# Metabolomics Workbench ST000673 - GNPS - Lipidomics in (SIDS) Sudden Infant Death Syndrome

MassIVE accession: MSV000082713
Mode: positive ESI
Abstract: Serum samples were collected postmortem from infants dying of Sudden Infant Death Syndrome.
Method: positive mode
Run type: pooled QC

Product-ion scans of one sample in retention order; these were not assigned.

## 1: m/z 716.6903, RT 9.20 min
m/z  Rel. Int.
59.0639  15.9
601.5273  1.2
680.6235  1.6
716.6921  100.0

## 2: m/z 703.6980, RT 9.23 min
m/z  Rel. Int.
184.0734  39.5
475.3797  1.5
503.4118  3.0
640.6394  3.1
685.5653  1.4
685.6920  1.4
703.6951  100.0

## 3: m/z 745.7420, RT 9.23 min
m/z  Rel. Int.
88.0768  6.2
88.1135  51.3
745.7364  100.0

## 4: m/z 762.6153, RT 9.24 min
m/z  Rel. Int.
184.0721  4.9
263.2350  4.0
463.3785  45.6
465.3932  100.0
467.4091  5.9
491.4097  36.4
517.4250  6.3
519.4410  26.4
545.4568  31.7
573.4861  40.0
601.5187  51.6
680.6207  26.8
727.6281  3.0
745.6329  17.8

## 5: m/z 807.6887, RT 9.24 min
m/z  Rel. Int.
88.1132  100.0
89.1164  11.8
184.0714  23.5
495.4379  9.6
496.4467  16.8
548.4677  12.9
548.4877  7.1
575.4993  15.2
576.5060  38.5
578.5167  8.3
604.5358  14.0
703.6069  23.1
747.5366  14.2
790.6530  10.1

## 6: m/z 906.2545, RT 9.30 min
m/z  Rel. Int.
184.0735  3.4
207.0315  1.2
221.0854  3.0
266.9978  1.0
281.0515  4.0
295.1040  1.4
341.0194  4.0
355.0706  11.9
415.0377  1.0
429.0890  17.6
503.1083  1.6
577.1267  1.0
889.2357  1.0
906.2581  100.0

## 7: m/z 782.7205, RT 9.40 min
m/z  Rel. Int.
88.1138  76.0
184.0741  4.6
523.4715  3.1
782.7177  100.0

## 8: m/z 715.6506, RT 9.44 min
m/z  Rel. Int.
439.3777  3.6
440.3795  11.9
441.3828  21.5
442.3863  12.8
468.4119  4.8
469.4142  8.6
470.4184  6.0
495.4378  3.8
496.4413  14.5
497.4452  29.3
498.4466  32.3
525.4773  3.8
526.4813  4.7
715.6524  100.0

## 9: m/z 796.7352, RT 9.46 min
m/z  Rel. Int.
74.0986  6.9
75.1016  1.2
101.1097  1.2
102.1291  20.6
184.0721  3.4
197.0824  2.9
521.4406  0.9
522.4445  1.1
523.4771  1.5
737.4661  0.8
745.5339  0.7
764.6139  1.7
794.0956  0.7
796.7272  100.0

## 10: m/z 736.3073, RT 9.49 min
m/z  Rel. Int.
179.0006  10.7
431.2882  7.2
439.3776  48.4
463.3846  14.1
465.4005  10.7
491.3996  7.7
519.4436  100.0
547.4713  14.6
575.4872  13.7
618.1797  6.4
676.1359  9.3
701.5649  28.7
718.6995  8.3
719.5973  12.4

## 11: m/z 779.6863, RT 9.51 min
m/z  Rel. Int.
59.0637  10.2
221.0478  1.9
222.0490  0.9
462.2941  0.8
473.3245  1.6
474.3299  3.0
726.6140  1.0
744.6222  13.1
761.6494  0.7
762.6289  1.9
779.6829  100.0

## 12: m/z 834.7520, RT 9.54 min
m/z  Rel. Int.
88.1142  60.4
549.4864  1.3
575.5020  10.7
577.5165  1.4
603.5315  3.4
834.7477  100.0

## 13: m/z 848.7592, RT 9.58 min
m/z  Rel. Int.
74.0979  4.3
75.1025  0.9
100.1141  1.7
101.1100  1.7
102.1286  20.2
184.0739  2.7
567.4265  0.6
575.5029  2.3
760.5851  1.7
761.5833  15.2
831.6419  0.9
848.7617  100.0

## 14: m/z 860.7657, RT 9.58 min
m/z  Rel. Int.
88.1140  44.1
547.4722  1.1
549.4865  2.6
573.4863  1.4
575.4970  1.9
601.5170  14.5
603.5331  1.2
843.7000  1.3
860.7632  100.0

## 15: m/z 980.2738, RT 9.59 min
m/z  Rel. Int.
207.0331  1.0
221.0839  3.1
281.0514  7.8
291.2329  1.6
295.1061  1.4
341.0158  4.1
355.0694  7.9
415.0383  2.0
429.0879  11.1
503.1057  8.9
655.4902  2.0
963.2676  1.6
963.7234  23.3
980.2751  100.0

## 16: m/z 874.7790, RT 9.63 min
m/z  Rel. Int.
74.0989  3.1
100.1133  1.2
101.1086  1.0
102.1290  17.7
184.0728  2.8
575.5065  0.6
577.5227  0.7
601.5137  1.9
759.5741  0.7
786.5986  2.0
787.5977  14.7
857.7391  0.6
871.9596  1.2
874.7715  100.0

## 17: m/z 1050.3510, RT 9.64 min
m/z  Rel. Int.
88.1138  53.1
768.5787  3.5
795.6674  18.9
821.6306  3.6
821.6577  8.7
822.6447  7.2
822.6697  17.4
823.6627  6.0
937.5520  26.0
937.5727  7.7
990.5887  5.3
997.6498  5.3
1033.8019  9.4
1050.3629  100.0

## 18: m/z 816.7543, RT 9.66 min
m/z  Rel. Int.
257.2105  4.9
261.2210  11.5
263.2367  6.2
517.4221  67.7
519.4373  94.6
521.4532  72.0
545.4547  11.8
547.4700  4.4
571.4705  10.4
573.4854  8.8
599.4993  100.0
601.5151  13.1
781.6679  15.0
799.6767  74.8

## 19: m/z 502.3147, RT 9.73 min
m/z  Rel. Int.
88.1140  45.8
102.1290  1.3
229.1368  2.9
257.2127  2.0
502.3176  100.0

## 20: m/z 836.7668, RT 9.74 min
m/z  Rel. Int.
88.1137  63.4
549.4902  2.2
577.5180  22.9
834.0854  1.5
836.7637  100.0

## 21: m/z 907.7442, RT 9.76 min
m/z  Rel. Int.
184.0739  2.1
467.4117  4.5
521.4551  2.4
549.4935  2.2
771.6382  2.9
806.5728  1.8
806.5990  1.9
822.6654  6.5
847.6310  86.5
849.6965  3.0
907.7389  100.0

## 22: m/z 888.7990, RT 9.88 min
m/z  Rel. Int.
88.1138  45.3
575.5016  11.4
577.5176  45.4
589.4810  1.4
601.5184  5.6
603.5344  2.8
615.4990  1.8
871.7349  8.6
885.9435  0.9
888.7921  100.0

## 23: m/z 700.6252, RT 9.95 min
m/z  Rel. Int.
143.0172  17.2
161.0279  2.8
413.3086  32.1
431.3204  2.5
602.5162  2.4
683.5989  100.0
700.6235  56.7

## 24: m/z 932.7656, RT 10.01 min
m/z  Rel. Int.
184.0754  1.6
203.1783  1.3
577.5237  1.7
587.5016  10.6
611.4982  10.0
625.5056  3.2
633.4890  2.7
774.6717  1.5
850.7117  1.8
914.8315  4.2
915.7233  3.8
915.7460  1.8
925.7454  5.3
932.7622  100.0

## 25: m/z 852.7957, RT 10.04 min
m/z  Rel. Int.
74.0993  5.9
75.1025  1.5
102.1293  22.2
184.0745  1.3
537.5121  1.4
568.4476  0.5
569.4585  0.8
570.4578  0.7
577.5174  1.0
577.5333  0.6
801.6224  1.0
817.6550  1.7
850.1044  0.7
852.7924  100.0

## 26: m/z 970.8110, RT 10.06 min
m/z  Rel. Int.
203.1803  3.8
269.2271  4.8
287.2371  3.9
293.2259  2.8
311.2373  4.4
339.2893  17.6
385.2766  2.9
623.5027  10.2
625.5151  100.0
649.5173  89.5
651.5280  3.0
671.4996  21.1
845.5405  4.3
953.7559  23.0

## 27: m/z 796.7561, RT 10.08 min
m/z  Rel. Int.
495.4377  42.6
496.4438  96.4
497.4469  89.6
521.4557  25.3
522.4595  77.1
523.4628  88.9
525.4786  10.7
550.4893  19.8
551.4944  28.7
552.5051  10.3
553.5089  12.6
577.5155  15.8
578.5217  63.6
579.5249  100.0

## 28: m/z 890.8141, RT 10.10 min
m/z  Rel. Int.
88.1139  47.9
575.5010  1.5
577.5165  11.6
579.5323  1.0
603.5322  3.2
873.7435  1.8
887.9593  1.0
890.8092  100.0

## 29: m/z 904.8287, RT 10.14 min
m/z  Rel. Int.
74.0981  4.2
75.1015  0.7
88.1131  1.9
100.1114  0.7
102.1282  20.8
184.0721  1.1
603.5211  1.3
789.6262  1.2
886.8646  0.8
904.8217  100.0

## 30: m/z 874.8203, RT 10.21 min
m/z  Rel. Int.
573.4865  13.7
574.4892  44.5
575.4958  69.9
576.5038  90.0
577.5077  100.0
578.5196  42.1
579.5237  44.9
599.5016  23.4
600.5043  77.3
601.5080  94.0
602.5197  9.4
603.5235  12.6
839.7361  13.3
857.7463  91.3

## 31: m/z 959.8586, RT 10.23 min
m/z  Rel. Int.
102.1288  13.9
103.1324  3.7
116.1439  13.7
858.7242  2.3
872.6991  4.1
877.7191  82.6
901.7113  1.8
928.7372  2.0
959.8602  100.0

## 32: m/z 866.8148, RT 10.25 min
m/z  Rel. Int.
88.1138  33.0
551.5016  1.2
579.5363  1.0
849.7851  1.6
864.0374  0.7
866.8080  100.0

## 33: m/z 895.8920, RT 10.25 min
m/z  Rel. Int.
88.1135  70.4
89.1166  19.7
116.1433  100.0
117.1464  18.3
549.4926  6.9
550.4935  7.6
576.5105  5.9
578.5164  9.7
598.5885  10.6
808.5902  18.1
830.6544  11.7
860.7003  11.1
866.7248  8.8
878.7327  6.3

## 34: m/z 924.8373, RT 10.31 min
m/z  Rel. Int.
269.2263  5.8
287.2368  9.7
313.2596  8.9
315.2686  5.1
339.2892  15.5
575.5016  37.9
577.5162  36.3
601.5176  25.0
603.5310  100.0
625.5160  81.5
627.5320  36.7
651.5316  56.6
889.7621  7.6
907.7703  78.3

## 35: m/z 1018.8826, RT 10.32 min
m/z  Rel. Int.
88.1134  13.6
549.4823  2.8
550.4838  3.1
551.4992  2.0
575.4970  7.6
576.5139  2.6
604.5181  1.9
848.7733  2.0
854.7341  5.5
958.7103  4.3
958.7661  2.1
1000.7166  2.9
1001.7049  38.1
1018.8740  100.0

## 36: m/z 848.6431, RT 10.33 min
m/z  Rel. Int.
239.2366  4.5
263.2368  6.2
265.2528  2.5
313.2741  5.5
547.4712  15.3
549.4842  72.4
551.5002  76.8
575.4997  100.0
577.5146  42.9
603.5312  46.5
813.7301  2.6
831.7410  11.0
846.0501  3.2

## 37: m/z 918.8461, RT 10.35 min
m/z  Rel. Int.
88.1133  20.6
612.8812  8.3
613.8896  100.0
614.8936  71.6
615.8981  4.2
918.8442  63.4

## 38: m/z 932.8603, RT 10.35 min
m/z  Rel. Int.
74.0982  3.7
100.1117  0.6
101.1102  0.5
102.1290  23.9
613.8903  0.6
614.8986  0.6
648.5069  0.7
932.8557  100.0

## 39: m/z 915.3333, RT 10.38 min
m/z  Rel. Int.
609.8646  6.7
610.8710  60.4
611.8774  63.7
612.8837  43.5
613.8903  16.7
614.8932  2.3
915.3284  100.0

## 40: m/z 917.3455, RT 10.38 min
m/z  Rel. Int.
611.8774  19.2
612.8815  100.0
613.8882  76.9
614.8934  12.5
917.3397  100.0

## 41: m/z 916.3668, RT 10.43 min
m/z  Rel. Int.
610.8719  11.4
611.8774  100.0
612.8841  90.6
613.8898  38.3
614.8920  4.7

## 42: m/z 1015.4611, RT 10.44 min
m/z  Rel. Int.
102.1295  6.4
116.1441  100.0
130.1558  5.5
132.1359  12.7
369.3501  5.8
611.8705  14.8
612.8815  14.8
930.7636  10.2
932.7875  6.3
933.7785  26.7
955.7285  80.4
957.7471  7.3
998.8818  4.7
1015.4493  67.2

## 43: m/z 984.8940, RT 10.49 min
m/z  Rel. Int.
74.0976  0.6
88.1143  5.9
100.1160  0.6
102.1293  12.5
551.4954  0.9
591.5468  0.5
601.5214  1.0
850.7708  1.0
883.7567  0.5
984.8887  100.0

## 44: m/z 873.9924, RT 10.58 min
m/z  Rel. Int.
184.0721  15.5
313.2778  12.9
574.4920  29.6
574.5941  22.5
575.5049  49.8
576.5107  100.0
577.5152  24.0
578.5125  17.1
599.5053  32.4
600.5039  63.4
600.6079  11.4
786.5956  71.5
856.7311  22.3
856.7594  28.5

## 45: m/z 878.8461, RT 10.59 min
m/z  Rel. Int.
575.5034  9.7
576.5070  33.0
577.5144  62.2
578.5215  92.1
579.5251  100.0
580.5374  33.0
581.5407  33.9
603.5343  19.4
604.5378  67.7
605.5411  79.2
606.5513  2.6
607.5562  3.0
861.7820  9.2
875.9915  2.0

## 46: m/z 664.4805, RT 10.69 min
m/z  Rel. Int.
243.2109  4.0
367.3355  7.2
369.3499  100.0
495.2683  6.2
496.2516  5.0
496.2779  4.2
552.3339  11.1
577.4013  8.7
608.3931  9.5
629.5040  3.5
629.5312  15.4
647.4204  5.0
647.5529  6.4
647.6627  5.7

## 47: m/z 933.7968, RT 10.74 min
m/z  Rel. Int.
579.5283  1.9
603.5435  0.6
604.5430  2.5
605.5360  6.1
606.5414  3.9
631.5595  2.5
632.5650  7.1
633.5709  11.2
634.5740  10.7
898.8959  0.6
916.8409  1.9
916.8943  2.4
916.9269  1.8
933.7883  100.0

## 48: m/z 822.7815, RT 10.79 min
m/z  Rel. Int.
521.4597  3.9
521.4898  4.1
523.5055  100.0
535.5009  11.8
537.5206  27.3
549.4851  19.5
549.5229  67.8
551.4922  5.8
551.5349  14.3
563.5316  36.3
577.5244  37.5
579.5386  3.8
605.5430  5.1
805.7594  27.0

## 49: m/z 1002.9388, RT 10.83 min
m/z  Rel. Int.
88.1137  10.5
89.1164  1.4
116.1435  12.9
607.5602  0.5
871.7479  0.5
871.7886  0.6
925.7559  0.5
1002.9316  100.0

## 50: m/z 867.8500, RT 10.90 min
m/z  Rel. Int.
579.5329  65.7
580.5359  100.0

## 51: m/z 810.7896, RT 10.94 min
m/z  Rel. Int.
184.0731  61.2
369.3498  9.4
370.3560  10.0
382.2356  4.2
509.4896  16.1
523.4659  4.9
537.5234  100.0
551.5026  14.8
565.5571  19.2
593.5861  31.3
750.5792  56.4
793.7596  16.5
807.9802  4.2
810.7886  53.1

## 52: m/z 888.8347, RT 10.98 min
m/z  Rel. Int.
587.5369  22.1
589.5537  100.0
591.5694  62.8
601.5179  13.2
603.5312  11.2
605.5500  2.2
615.5684  4.2
871.8074  22.8
888.8318  95.5

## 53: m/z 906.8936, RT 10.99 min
m/z  Rel. Int.
265.2525  2.4
549.4863  4.7
551.5029  3.2
577.5168  42.2
579.5329  17.4
605.5468  100.0
607.5619  80.5
633.5786  47.9
661.6116  5.0
889.8194  4.9
903.9431  2.5

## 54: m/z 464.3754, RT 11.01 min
m/z  Rel. Int.
74.0982  88.7
88.1120  6.5
149.0220  3.1
171.1338  4.4
327.0429  4.1
343.0203  2.1
429.3705  12.9
431.0852  5.9
447.1191  9.5
447.3325  9.5
447.3631  7.2
464.3685  100.0

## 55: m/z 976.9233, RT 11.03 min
m/z  Rel. Int.
88.0756  0.8
88.1136  13.2
100.1130  0.7
676.6366  0.7
976.9192  100.0

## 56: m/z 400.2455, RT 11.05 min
m/z  Rel. Int.
74.0978  2.3
88.1137  100.0
102.1287  5.1
116.1448  4.7
220.9167  2.7
271.1560  7.3
277.2181  2.3
311.2988  3.2
383.2286  2.7
383.2786  3.6
383.3658  14.8
383.3827  8.0

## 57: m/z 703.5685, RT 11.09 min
m/z  Rel. Int.
184.0729  32.2
518.2921  0.7
616.1782  1.4
662.5898  11.4
703.5710  100.0

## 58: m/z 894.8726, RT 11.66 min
m/z  Rel. Int.
551.4994  4.2
565.5527  2.8
579.5333  3.5
593.5854  100.0
607.5640  11.7
621.6163  57.6
649.6475  2.9
877.8569  14.7
894.8818  59.2

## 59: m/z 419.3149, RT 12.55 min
m/z  Rel. Int.
57.0733  4.4
71.0882  8.5
85.1026  7.8
88.1135  8.6
89.1160  2.5
127.1484  10.5
149.0231  58.7
275.1644  12.0
293.1754  12.3
314.9567  3.4
336.1938  5.6
384.3225  8.2
402.3448  8.1
419.3159  100.0

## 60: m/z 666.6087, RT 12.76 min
m/z  Rel. Int.
161.1331  2.1
369.3512  100.0
551.5063  3.4
631.5336  3.5
649.5513  2.3
666.6161  40.8

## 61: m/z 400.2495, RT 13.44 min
m/z  Rel. Int.
74.0993  3.1
88.1134  100.0
102.1278  2.0
271.1533  5.9
341.1792  2.1
382.3187  2.1
383.2263  2.7
383.2776  9.1
383.3568  2.3
400.2505  57.5

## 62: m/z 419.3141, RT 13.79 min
m/z  Rel. Int.
57.0728  2.8
71.0877  10.1
85.1018  7.2
88.1139  7.4
89.1158  3.4
127.1492  9.1
149.0233  51.2
167.0345  3.8
275.1635  10.9
293.1734  7.8
358.9472  3.1
384.3291  4.5
402.3457  8.7
419.3150  100.0

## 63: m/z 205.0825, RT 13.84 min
m/z  Rel. Int.
78.9542  10.7
118.0860  11.7
119.9792  15.1
122.9414  27.8
127.9552  48.3
128.9552  27.4
163.9674  100.0
169.9658  77.3
170.0902  9.3
170.1167  18.6
170.9669  56.7
186.9926  54.0
187.9938  43.8
188.0966  11.8

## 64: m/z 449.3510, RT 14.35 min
m/z  Rel. Int.
59.0631  100.0
88.1136  3.6
350.3449  2.8
368.3351  2.0
386.3427  2.1
414.3442  3.0

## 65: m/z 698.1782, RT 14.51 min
m/z  Rel. Int.
521.1377  10.3
594.1666  16.7
638.1533  100.0
656.1671  6.6
698.1771  50.0

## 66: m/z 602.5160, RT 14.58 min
m/z  Rel. Int.
88.0763  0.8
88.1132  33.4
89.0605  0.7
133.0835  0.7
177.1140  0.7
416.2602  3.5
417.2582  5.0
525.2169  1.4
602.5089  100.0

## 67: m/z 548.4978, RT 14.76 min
m/z  Rel. Int.
88.1137  2.4
107.0495  16.4
149.0591  36.3
163.1104  5.7
167.0704  18.9
205.1218  2.6
219.1732  2.4
419.3512  84.2
475.4144  100.0
531.4771  15.6
548.5028  90.0

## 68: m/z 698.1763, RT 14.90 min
m/z  Rel. Int.
521.1409  12.5
594.1669  19.5
638.1575  100.0
656.1631  5.9
698.1796  54.6

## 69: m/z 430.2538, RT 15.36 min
m/z  Rel. Int.
88.1133  76.7
89.1171  1.6
102.1282  31.1
165.0902  6.9
311.2963  3.3
344.9806  3.0
347.2109  1.9
384.3317  12.2
395.2858  3.5
395.3108  2.5
413.2205  2.3
413.2993  4.5
413.3654  4.5
430.2577  100.0

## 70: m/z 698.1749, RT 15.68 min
m/z  Rel. Int.
521.1377  10.6
594.1660  19.4
638.1569  100.0
656.1667  5.9
698.1776  56.5

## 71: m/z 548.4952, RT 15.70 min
m/z  Rel. Int.
88.1157  2.6
102.1297  2.5
107.0500  20.4
149.0595  38.1
163.1105  6.9
167.0705  20.8
205.1220  3.4
219.1752  2.6
419.3517  82.4
475.4144  100.0
531.4757  16.1

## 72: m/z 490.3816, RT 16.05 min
m/z  Rel. Int.
83.0865  3.2
88.1136  7.9
100.1130  49.5
102.1289  1.5
149.0229  1.0
149.0283  1.1
391.2839  3.7
455.3402  2.3
473.3309  3.1
490.3884  100.0

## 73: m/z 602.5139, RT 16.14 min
m/z  Rel. Int.
88.0765  0.9
88.1135  37.0
133.0863  0.8
416.2570  3.1
417.2556  4.1
602.5125  100.0

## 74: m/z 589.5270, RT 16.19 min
m/z  Rel. Int.
59.0643  16.6
74.0988  8.8
199.1398  3.3
589.5215  100.0

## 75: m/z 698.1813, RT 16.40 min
m/z  Rel. Int.
521.1389  11.2
594.1674  16.5
638.1570  100.0
656.1636  6.5
698.1791  57.7

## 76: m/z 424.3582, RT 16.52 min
m/z  Rel. Int.
88.1133  4.3
89.0608  10.6
133.0859  15.5
177.1121  4.6
195.1234  2.1
239.1485  88.3
323.2257  2.6
337.2215  2.2
407.3356  34.9
424.3627  100.0

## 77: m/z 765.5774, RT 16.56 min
m/z  Rel. Int.
88.1155  0.8
102.1289  8.3
103.1315  0.7
579.5372  1.6
580.5373  18.3
616.1562  1.1
617.1765  6.0
618.1824  23.0
624.5092  2.8
705.2863  0.9
765.5736  100.0

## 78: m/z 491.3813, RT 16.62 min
m/z  Rel. Int.
59.0632  6.5
83.0875  2.4
84.0855  3.2
88.1133  7.4
100.1135  44.5
101.0697  2.9
101.1092  100.0
149.0234  2.1
408.2212  2.4
456.3314  5.0

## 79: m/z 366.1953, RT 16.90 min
m/z  Rel. Int.
88.1134  59.1
201.0462  11.4
223.1071  3.8
279.0933  100.0
331.2564  5.6
366.1976  32.1

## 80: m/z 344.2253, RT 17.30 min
m/z  Rel. Int.
88.1133  7.5
89.0608  2.4
98.9849  13.7
152.0624  2.9
153.0699  3.0
174.9920  12.3
215.0271  6.2
228.0931  2.4
233.0381  3.5
250.9995  12.2
251.0466  3.3
327.0083  31.3
327.0778  100.0
327.2023  13.7

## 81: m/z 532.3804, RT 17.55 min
m/z  Rel. Int.
55.0211  2.5
89.0070  2.4
115.0217  4.2
143.0157  28.0
161.0268  2.6
329.2142  35.8
347.2231  2.3
515.3574  5.2
515.4127  100.0
532.3773  30.8

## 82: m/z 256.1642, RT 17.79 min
m/z  Rel. Int.
59.0536  7.4
77.0418  6.7
88.1148  5.0
105.0346  20.2
113.9511  6.3
127.0863  11.5
133.0882  8.7
154.9776  14.2
163.0745  60.8
177.1104  5.2
196.1307  5.2
214.1525  6.8
239.1426  100.0
256.1675  33.3

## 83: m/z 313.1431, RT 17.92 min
m/z  Rel. Int.
65.0412  2.9
91.0549  68.2
121.0269  3.2
149.0230  100.0
164.9205  3.8
170.1193  2.1
205.0855  26.2
212.1303  3.8
239.0724  4.3
296.1862  3.8
296.2162  4.2
313.1431  68.1

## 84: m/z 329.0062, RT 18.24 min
m/z  Rel. Int.
98.9855  91.9
174.9924  31.7
176.9880  23.3
183.0605  5.7
250.9974  20.3
252.9969  36.1
255.1249  13.7
269.0102  6.9
269.1908  7.4
270.1393  6.4
270.1560  5.9
294.2410  8.9
311.2343  8.0
329.0060  100.0

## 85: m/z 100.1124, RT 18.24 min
m/z  Rel. Int.
53.0423  5.4
55.0583  92.7
59.0685  3.1
83.0879  80.5
100.1152  100.0

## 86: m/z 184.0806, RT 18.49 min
m/z  Rel. Int.
59.0616  3.6
82.9990  100.0
84.0818  14.3
101.0090  47.2
101.1083  44.7
101.9517  4.4
111.0049  3.0
124.0243  62.5
125.1062  2.5
142.0352  3.1
142.0892  2.5
143.0188  15.9
143.0550  40.7
184.0802  30.9
